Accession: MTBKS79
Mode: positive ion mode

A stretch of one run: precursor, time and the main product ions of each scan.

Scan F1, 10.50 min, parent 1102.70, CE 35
339.16 (103) | 485.36 (214) | 486.33 (285) | 487.31 (44) | 505.34 (59) | 515.29 (45) | 536.29 (36) | 607.23 (95) | 608.32 (149) | 632.29 (46) | 647.30 (332) | 648.32 (362) | 665.25 (1000) | 666.34 (994) | 745.96 (71) | 875.42 (42) | 892.00 (131) | 892.64 (106) | 893.45 (75) | 970.44 (37) | 971.46 (108) | 989.55 (74) | 1043.66 (76) | 1044.50 (320) | 1057.14 (39) | 1074.62 (37) | 1083.81 (97) | 1084.68 (488)

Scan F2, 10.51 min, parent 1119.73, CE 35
559.34 (1000)

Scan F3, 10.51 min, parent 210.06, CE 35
175.01 (53) | 192.91 (1000)

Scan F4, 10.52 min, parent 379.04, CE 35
309.98 (313) | 310.95 (1000)

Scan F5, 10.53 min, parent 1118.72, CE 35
723.70 (1000) | 934.32 (169) | 1099.96 (247)

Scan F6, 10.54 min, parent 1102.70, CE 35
339.23 (118) | 391.30 (39) | 485.21 (249) | 486.18 (226) | 487.25 (66) | 504.49 (32) | 598.37 (40) | 599.22 (35) | 607.23 (92) | 608.32 (54) | 633.39 (49) | 647.25 (286) | 648.31 (219) | 665.32 (820) | 666.36 (1000) | 835.21 (33) | 874.36 (31) | 876.37 (28) | 891.48 (64) | 892.40 (133) | 893.46 (67) | 971.50 (46) | 988.30 (42) | 989.34 (66) | 1043.70 (52) | 1044.40 (302) | 1083.92 (163) | 1084.56 (351)

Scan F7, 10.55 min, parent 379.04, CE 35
309.98 (295) | 310.97 (1000)

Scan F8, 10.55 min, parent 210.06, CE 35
175.04 (63) | 192.93 (1000)

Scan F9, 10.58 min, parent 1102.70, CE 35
339.14 (54) | 372.16 (28) | 485.36 (242) | 486.38 (144) | 504.33 (57) | 505.41 (70) | 536.27 (30) | 607.23 (116) | 608.24 (90) | 633.39 (58) | 647.24 (219) | 648.25 (285) | 665.26 (825) | 666.31 (1000) | 713.37 (39) | 745.37 (40) | 746.35 (35) | 834.45 (44) | 891.43 (53) | 892.45 (129) | 893.29 (90) | 971.63 (98) | 988.87 (56) | 989.69 (50) | 1043.53 (78) | 1044.40 (258) | 1083.62 (91) | 1084.57 (347)

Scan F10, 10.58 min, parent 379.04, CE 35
310.00 (320) | 310.97 (1000)

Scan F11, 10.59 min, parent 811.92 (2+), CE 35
666.17 (83) | 667.12 (45) | 680.43 (422) | 681.42 (51) | 722.81 (94) | 723.54 (39) | 728.21 (29) | 736.95 (1000) | 737.96 (84) | 788.39 (116) | 789.07 (108) | 793.70 (64) | 794.40 (38) | 802.27 (78) | 994.36 (21) | 995.39 (30) | 1065.56 (28) | 1066.49 (53) | 1164.54 (47) | 1165.55 (132) | 1166.54 (55) | 1221.78 (25) | 1222.64 (51) | 1223.56 (33)

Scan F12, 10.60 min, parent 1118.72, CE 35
487.36 (909) | 796.58 (590) | 907.32 (1000)

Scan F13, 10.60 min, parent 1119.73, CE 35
1092.85 (1000)

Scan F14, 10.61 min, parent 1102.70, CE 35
339.06 (42) | 372.27 (32) | 485.36 (232) | 486.24 (250) | 487.13 (80) | 504.10 (74) | 514.25 (35) | 607.30 (123) | 608.33 (55) | 633.15 (33) | 647.28 (255) | 648.34 (377) | 665.30 (1000) | 666.38 (984) | 745.19 (53) | 746.29 (41) | 835.29 (36) | 860.02 (50) | 891.25 (49) | 892.35 (91) | 893.49 (68) | 971.36 (78) | 989.27 (40) | 1043.62 (81) | 1044.45 (293) | 1074.20 (52) | 1083.74 (113) | 1084.56 (498)

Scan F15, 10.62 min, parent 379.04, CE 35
310.05 (357) | 310.99 (1000)

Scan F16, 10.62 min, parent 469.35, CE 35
164.05 (132) | 177.19 (88) | 179.17 (34) | 195.41 (23) | 196.20 (123) | 223.18 (25) | 231.74 (31) | 241.12 (102) | 257.28 (57) | 298.21 (41) | 316.18 (106) | 333.81 (124) | 334.58 (91) | 348.24 (79) | 357.07 (97) | 358.84 (42) | 375.13 (150) | 376.11 (552) | 392.37 (101) | 394.18 (1000) | 404.77 (40) | 424.18 (124) | 427.55 (118) | 438.57 (200) | 444.41 (114) | 450.83 (321)

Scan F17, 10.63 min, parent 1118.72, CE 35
485.66 (544) | 928.04 (1000)

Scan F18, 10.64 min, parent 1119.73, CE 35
1008.64 (1000) | 1091.71 (541) | 1092.45 (542)

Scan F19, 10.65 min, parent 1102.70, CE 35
339.29 (73) | 372.20 (47) | 391.27 (41) | 485.32 (200) | 486.29 (189) | 504.23 (44) | 514.23 (32) | 536.19 (25) | 598.21 (33) | 599.38 (26) | 607.19 (91) | 608.27 (54) | 632.34 (46) | 647.28 (307) | 648.33 (160) | 665.20 (1000) | 666.34 (603) | 874.77 (35) | 891.40 (80) | 892.46 (117) | 893.57 (43) | 970.45 (31) | 971.14 (37) | 989.52 (34) | 1043.39 (160) | 1044.40 (210) | 1083.64 (191) | 1084.55 (268)

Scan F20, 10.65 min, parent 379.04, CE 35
310.05 (414) | 310.97 (1000)

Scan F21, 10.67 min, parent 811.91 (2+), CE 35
666.27 (132) | 666.96 (78) | 672.12 (26) | 680.23 (488) | 680.97 (382) | 682.01 (29) | 722.81 (109) | 723.51 (99) | 727.87 (30) | 728.63 (49) | 736.79 (1000) | 737.53 (801) | 738.43 (36) | 788.61 (267) | 789.50 (42) | 793.31 (34) | 794.03 (154) | 802.16 (83) | 995.42 (51) | 1065.52 (33) | 1066.46 (72) | 1067.49 (38) | 1164.56 (99) | 1165.54 (192) | 1166.55 (126) | 1167.72 (30) | 1222.56 (86) | 1223.56 (46)

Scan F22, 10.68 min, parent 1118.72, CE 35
486.24 (640) | 748.33 (1000)

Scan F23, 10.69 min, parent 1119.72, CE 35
669.36 (206) | 895.19 (1000) | 910.61 (623)

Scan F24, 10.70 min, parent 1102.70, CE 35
339.24 (54) | 340.29 (33) | 391.24 (50) | 485.31 (214) | 486.24 (176) | 487.27 (42) | 504.17 (40) | 536.32 (32) | 607.34 (107) | 608.35 (56) | 647.24 (345) | 648.32 (279) | 665.25 (1000) | 666.35 (649) | 746.27 (32) | 874.45 (39) | 875.60 (37) | 891.41 (61) | 892.36 (107) | 893.25 (83) | 970.41 (45) | 971.53 (48) | 988.71 (47) | 989.41 (53) | 1043.62 (109) | 1044.48 (172) | 1083.55 (177) | 1084.67 (326)

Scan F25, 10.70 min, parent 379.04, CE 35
310.05 (365) | 310.96 (1000)

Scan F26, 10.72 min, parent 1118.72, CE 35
987.70 (1000)

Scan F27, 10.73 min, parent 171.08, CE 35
71.59 (35) | 72.22 (76) | 89.10 (1000) | 109.29 (33) | 125.16 (44) | 130.03 (57) | 135.17 (29) | 139.13 (108) | 143.18 (32) | 153.07 (344) | 153.97 (37)

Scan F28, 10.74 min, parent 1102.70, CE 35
339.18 (50) | 357.13 (36) | 485.26 (255) | 486.24 (213) | 487.27 (66) | 504.23 (92) | 505.31 (41) | 515.21 (37) | 537.33 (43) | 598.16 (37) | 607.20 (124) | 608.37 (110) | 633.46 (63) | 647.26 (265) | 648.27 (337) | 665.32 (908) | 666.41 (1000) | 746.35 (53) | 876.19 (44) | 891.56 (46) | 892.60 (113) | 893.47 (80) | 971.39 (59) | 989.52 (59) | 1043.76 (95) | 1044.47 (223) | 1083.60 (108) | 1084.58 (422)

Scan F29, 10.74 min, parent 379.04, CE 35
309.95 (337) | 310.95 (1000)

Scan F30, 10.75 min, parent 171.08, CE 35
72.20 (117) | 89.13 (1000) | 109.15 (20) | 125.04 (25) | 130.14 (74) | 135.07 (30) | 139.06 (80) | 143.19 (28) | 153.10 (425) | 154.04 (32)
